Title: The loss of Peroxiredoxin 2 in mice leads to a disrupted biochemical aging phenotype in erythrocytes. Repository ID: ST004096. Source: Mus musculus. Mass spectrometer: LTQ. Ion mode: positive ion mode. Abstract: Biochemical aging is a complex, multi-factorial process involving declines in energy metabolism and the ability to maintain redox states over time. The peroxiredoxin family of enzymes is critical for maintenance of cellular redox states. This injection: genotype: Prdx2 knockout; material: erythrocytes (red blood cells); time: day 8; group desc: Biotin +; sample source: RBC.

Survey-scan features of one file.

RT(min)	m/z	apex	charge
5.74	822.5	4.5e4	-
5.74	564.3	4.5e4	-
5.74	823.5	4.5e4	-
5.74	589.4	3.4e4	-
5.74	434.2	3.4e4	-
5.74	124.2	3.4e4	-
5.74	301.2	2.7e4	-
5.74	889.3	2.1e4	-
5.74	305.2	1.4e4	-
5.74	710.3	1.2e4	-
5.74	749.3	1.2e4	-
5.75	496.3	4.0e4	-
5.75	332.2	3.0e4	-
5.75	497.4	2.5e4	-
5.75	719.8	2.5e4	-
5.75	566.3	1.9e4	-
5.75	696.4	1.9e4	-
5.75	437.1	1.8e4	-
5.75	276.2	1.8e4	-
5.75	725.6	1.7e4	-
5.75	882.3	1.5e4	-
5.75	577.4	1.5e4	-
5.75	917.5	1.1e4	-
5.76	368.2	5.5e4	-
5.76	829.4	3.7e4	-
5.76	452.3	3.7e4	-
5.76	501.3	2.8e4	-
5.76	159.2	2.5e4	-
5.76	767.6	2.3e4	-
5.76	694.2	2.2e4	-
5.76	277.2	2.2e4	-
5.76	723.7	1.8e4	-
5.76	737.5	1.7e4	-
5.76	681.4	1.7e4	-
5.76	568.4	1.5e4	-
5.76	562.3	1.4e4	-
5.76	118.2	1.3e4	-
5.76	750.0	1.3e4	-
5.76	408.2	6.9e4	-
5.76	367.3	5.8e4	-
5.76	409.3	3.9e4	-
5.76	206.2	3.5e4	-
5.76	542.3	2.5e4	-
5.76	802.5	2.2e4	-
5.76	701.4	1.9e4	1
5.76	462.3	1.5e4	-
5.76	776.2	1.3e4	-
5.76	648.3	1.2e4	-
5.76	275.2	9.5e3	-
5.77	477.9	5.8e4	-
5.77	780.3	4.1e4	-
5.77	365.4	3.8e4	-
5.77	343.2	3.7e4	-
5.77	364.1	3.7e4	-
5.77	263.2	1.7e4	-
5.77	708.0	1.4e4	-
5.77	137.2	9.5e3	-
5.78	423.2	4.2e4	-
5.78	565.6	3.7e4	-
5.78	320.2	3.3e4	-
5.78	857.4	2.8e4	-
5.78	862.7	2.8e4	1
5.78	189.2	2.5e4	-
5.78	687.3	2.0e4	1
5.78	777.3	1.8e4	-
5.78	775.5	1.5e4	-
5.78	261.2	1.3e4	-
5.78	824.5	5.3e4	1
5.78	740.2	5.2e4	-
5.78	390.4	4.6e4	-
5.78	481.4	3.9e4	-
5.78	172.2	3.6e4	-
5.78	858.3	2.9e4	-
5.78	424.2	2.4e4	-
5.78	851.8	2.4e4	-
5.78	495.4	2.0e4	-
5.78	236.2	1.6e4	-
5.78	906.5	1.5e4	-
5.78	237.2	1.5e4	-
5.78	529.3	1.3e4	-
5.78	463.4	1.2e4	-
5.78	145.1	1.1e4	-
5.79	386.1	5.6e4	-
5.79	842.4	4.3e4	-
5.79	836.4	3.6e4	-
5.79	833.4	3.6e4	-
5.79	678.4	2.8e4	-
5.79	480.2	2.2e4	-
5.79	586.5	2.2e4	-
5.79	298.2	2.1e4	-
5.79	282.3	2.1e4	-
5.79	438.3	1.9e4	-
5.79	537.2	1.8e4	-
5.79	909.4	1.8e4	-
5.79	469.4	1.5e4	-
5.79	143.1	1.2e4	-
5.79	685.0	1.1e4	-
5.80	526.0	7.0e4	-
5.80	467.3	4.4e4	1
5.80	872.0	4.0e4	-
5.80	209.1	3.1e4	-
5.80	408.7	2.8e4	-
5.80	174.2	2.3e4	-
5.80	608.5	2.3e4	-
5.80	505.4	1.9e4	-
5.80	874.4	1.8e4	-
5.80	428.3	1.7e4	-
5.80	104.2	1.7e4	-
5.80	512.4	1.6e4	-
5.80	527.1	4.3e4	-
5.80	585.2	4.2e4	-
5.80	827.1	2.4e4	-
5.80	212.2	2.4e4	-
5.80	741.3	2.3e4	-
5.80	190.2	2.0e4	-
5.80	230.2	1.9e4	-
5.80	461.3	1.9e4	-
5.80	646.1	1.9e4	-
5.80	866.3	1.8e4	-
5.80	350.3	1.8e4	-
5.80	594.3	1.5e4	-
5.80	233.2	1.4e4	-
5.80	890.3	1.1e4	-
5.81	180.2	6.2e4	-
5.81	853.9	4.5e4	-
5.81	870.7	4.2e4	1
5.81	525.4	3.0e4	-
5.81	903.5	2.7e4	-
5.81	296.1	1.7e4	-
5.81	460.2	1.4e4	-
5.81	249.1	1.4e4	-
5.81	248.2	1.4e4	-
5.81	539.3	1.3e4	-
5.81	222.2	1.2e4	-
5.82	435.1	5.5e4	-
5.82	853.5	4.9e4	-
5.82	859.7	4.0e4	-
5.82	532.2	2.5e4	-
5.82	259.2	2.1e4	-
5.82	756.5	1.6e4	-
5.82	625.3	1.6e4	-
5.82	340.2	1.5e4	-
5.82	605.2	1.4e4	-
5.82	647.5	1.4e4	-
5.82	292.2	1.3e4	-
5.82	242.2	1.2e4	-
5.82	152.2	5.7e4	-
5.82	186.2	3.2e4	-
5.82	273.2	2.6e4	-
5.82	182.2	2.5e4	-
5.82	215.2	2.4e4	-
5.82	326.4	2.2e4	-
5.82	736.4	1.9e4	-
5.82	274.2	1.8e4	-
5.82	220.2	1.7e4	-
5.82	226.2	1.6e4	-
5.82	710.5	1.3e4	-
5.83	205.1	6.4e4	-
5.83	734.2	3.7e4	1
5.83	673.2	2.5e4	-
5.83	894.7	1.8e4	-
5.83	677.3	1.8e4	-
5.83	443.6	1.8e4	-
5.83	250.2	1.7e4	-
5.83	467.7	1.7e4	-
5.83	293.3	1.6e4	-
5.83	287.1	1.5e4	-
5.83	507.4	1.5e4	-
5.83	644.2	1.5e4	-
5.84	881.4	2.2e4	-
5.84	871.3	2.1e4	-
5.84	769.5	2.0e4	-
5.84	852.5	1.8e4	-
5.84	726.4	1.5e4	-
5.84	642.4	1.4e4	-
5.84	897.5	5.2e4	-
5.84	184.2	2.6e4	-
5.84	900.3	2.4e4	-
5.84	667.3	2.4e4	1
5.84	720.1	2.0e4	-
5.84	826.1	1.9e4	-
5.84	473.3	1.2e4	-
5.85	373.9	6.2e4	-
5.85	898.2	4.5e4	-
5.85	646.3	2.8e4	-
5.85	610.0	2.7e4	-
5.85	856.4	2.5e4	-
5.85	598.4	2.3e4	-
5.85	538.1	1.9e4	-
5.85	855.5	1.8e4	-
5.85	616.3	1.5e4	-
5.85	729.6	1.4e4	-
5.85	706.8	1.3e4	-
5.85	907.8	1.2e4	-
5.85	534.3	9.8e3	-
5.86	284.3	5.4e4	-
5.86	623.8	5.1e4	-
5.86	373.3	5.0e4	-
5.86	374.2	4.3e4	-
5.86	604.4	4.0e4	-
5.86	882.5	3.7e4	-
5.86	477.3	3.0e4	-
5.86	208.2	2.9e4	-
5.86	645.4	2.8e4	-
5.86	157.2	2.7e4	-
5.86	365.8	2.4e4	-
5.86	873.8	2.1e4	-
5.86	358.1	2.1e4	-
5.86	821.5	2.1e4	-
5.86	680.8	1.9e4	-
5.86	231.2	1.8e4	-
5.86	260.1	1.8e4	-
5.86	235.2	1.6e4	-
5.86	265.2	1.4e4	-
5.86	706.3	1.3e4	-
5.86	511.0	1.2e4	-
5.86	517.3	1.2e4	-
5.86	277.3	1.0e4	-
5.86	844.5	7.0e4	1
5.86	601.5	4.7e4	-
5.86	832.4	3.9e4	-
5.86	674.6	2.9e4	-
5.86	828.8	2.3e4	-
5.86	554.2	2.2e4	1
5.86	170.2	2.0e4	-
5.86	520.9	1.6e4	-
5.86	723.0	1.5e4	-
5.86	556.3	1.3e4	-
5.86	618.4	8.0e3	-
5.86	139.1	7.3e3	-
5.87	830.5	6.2e4	1
5.87	579.5	5.4e4	-
5.87	675.4	5.3e4	1
5.87	776.5	4.2e4	-
5.87	436.3	4.1e4	-
5.87	867.6	3.4e4	-
5.87	466.5	3.1e4	-
5.87	697.5	2.9e4	-
5.87	876.4	2.8e4	1
5.87	624.5	2.6e4	-
5.87	665.0	2.4e4	1
5.87	381.2	2.3e4	-
5.87	698.4	2.2e4	-
5.87	899.2	2.2e4	-
5.87	829.8	2.1e4	-
5.87	582.3	2.0e4	-
5.87	603.9	1.7e4	-
5.87	614.2	1.6e4	-
5.87	906.3	1.6e4	-
5.87	728.8	1.6e4	-
5.87	214.1	1.5e4	-
5.87	888.0	1.5e4	-
5.87	930.2	1.4e4	-
5.87	243.1	1.2e4	-
5.87	138.2	7.7e3	-
5.88	675.1	4.6e4	-
5.88	557.4	4.6e4	1
5.88	926.6	3.7e4	-
5.88	175.1	2.6e4	-
5.88	312.4	2.0e4	-
5.88	439.2	1.9e4	-
5.88	870.2	1.8e4	-
5.88	340.4	1.6e4	-
5.88	722.2	1.3e4	-
5.88	162.2	1.3e4	-
5.88	902.1	1.2e4	-
5.88	714.2	1.2e4	-
5.88	462.3	1.1e4	-
5.88	808.3	6.7e4	-
5.88	510.2	5.2e4	-
5.88	434.5	3.6e4	-
5.88	336.6	2.8e4	-
5.88	888.4	2.6e4	-
5.88	465.8	2.5e4	-
5.88	626.6	2.3e4	-
5.88	459.4	2.3e4	-
5.88	884.8	1.8e4	-
5.88	221.1	1.7e4	-
5.88	343.4	1.5e4	-
5.88	523.1	9.5e3	-
5.89	535.3	4.6e4	1
5.89	928.8	2.5e4	-
5.89	717.4	1.5e4	-
5.89	438.2	1.4e4	-
5.89	446.4	1.1e4	-
5.90	491.5	6.4e4	-
5.90	818.7	5.7e4	-
5.90	503.4	5.4e4	1
5.90	513.3	4.4e4	-
5.90	310.3	2.3e4	-
5.90	719.7	2.1e4	-
5.90	465.1	2.1e4	-
5.90	928.0	1.9e4	-
5.90	793.6	1.9e4	-
5.90	127.2	1.5e4	-
5.90	518.4	1.3e4	-
5.91	824.6	6.3e4	-
5.91	794.6	6.2e4	-
5.91	520.1	5.5e4	-
5.91	897.3	4.0e4	-
5.91	492.1	3.8e4	1
5.91	404.5	3.5e4	-
5.91	464.2	2.7e4	-
5.91	911.5	2.5e4	-
5.91	463.6	1.9e4	-
5.91	515.2	1.7e4	-
5.91	634.6	1.7e4	-
5.91	686.5	1.1e4	-
5.91	761.6	3.8e4	-
5.91	912.1	3.6e4	-
5.91	371.2	2.9e4	-
5.91	775.5	2.0e4	-
5.91	849.5	1.9e4	-
5.91	852.2	1.6e4	-
5.91	929.7	1.6e4	-
5.91	680.3	1.4e4	-
5.91	874.6	1.3e4	-
5.91	364.4	1.3e4	-
5.91	957.8	1.3e4	-
5.91	132.2	1.2e4	-
5.92	387.4	5.4e4	-
5.92	777.7	4.2e4	1
5.92	955.7	2.9e4	-
5.92	773.5	2.9e4	1
5.92	823.7	2.8e4	-
5.92	486.4	1.9e4	-
5.92	896.4	1.7e4	-
5.92	908.5	1.7e4	-
5.92	298.2	1.6e4	-
5.92	176.1	1.6e4	-
5.92	253.3	1.6e4	-
5.92	430.2	1.4e4	-
5.92	241.2	1.2e4	-
5.92	116.2	1.0e4	-
5.92	249.2	7.1e3	-
5.93	840.5	2.9e4	-
5.93	148.3	2.8e4	-
5.93	370.4	2.2e4	-
5.93	904.7	1.9e4	-
5.93	283.1	1.4e4	-
5.93	328.2	1.3e4	-
5.93	863.6	1.1e4	-
5.93	572.3	9.6e3	-
5.93	547.3	2.9e4	-
5.93	876.5	2.3e4	-
5.93	553.6	1.5e4	-
5.93	430.7	1.2e4	-
5.93	887.4	1.2e4	-
5.93	118.2	1.1e4	-
5.93	770.5	8.3e3	-
5.94	547.7	5.5e4	1
5.94	832.4	3.3e4	-
5.94	643.4	3.0e4	1
5.94	194.3	2.4e4	-
5.94	421.2	2.3e4	-
5.94	590.0	1.8e4	-
5.94	214.2	1.4e4	-
5.94	940.5	1.3e4	1
5.94	478.9	1.2e4	-
5.94	287.2	1.2e4	-
5.94	883.1	1.2e4	-
5.94	320.2	1.1e4	-
5.94	233.2	1.1e4	-
5.94	137.1	1.0e4	-
5.94	912.7	7.8e3	-
5.94	917.9	7.4e3	-
5.95	149.1	3.5e4	-
5.95	956.1	2.7e4	-
5.95	211.2	1.4e4	-
5.95	303.2	1.4e4	-
5.95	637.6	1.3e4	-
5.95	902.6	1.2e4	-
5.95	744.4	1.0e4	-
5.95	374.3	1.0e4	-
5.95	141.2	7.6e3	-
5.95	252.2	7.4e3	-
5.95	772.5	3.9e4	-
5.95	281.3	1.3e4	-
5.95	907.8	1.1e4	-
5.95	704.5	9.5e3	-
5.95	656.7	9.0e3	-
5.95	958.3	8.0e3	-
5.96	723.5	4.4e4	1
5.96	478.0	4.2e4	-
5.96	195.0	3.5e4	-
5.96	475.3	1.7e4	-
5.96	768.6	1.6e4	-
5.96	600.1	1.4e4	-
5.96	851.3	1.2e4	-
5.96	305.2	1.2e4	-
5.96	143.2	1.0e4	-
5.96	771.4	8.0e3	-
5.97	664.4	2.4e4	-
5.97	330.9	2.1e4	-
5.97	633.3	2.0e4	1
5.97	872.6	1.1e4	1
5.97	699.0	9.1e3	-
5.97	834.5	6.2e4	-
5.97	306.5	1.7e4	-
5.98	524.0	6.6e4	-
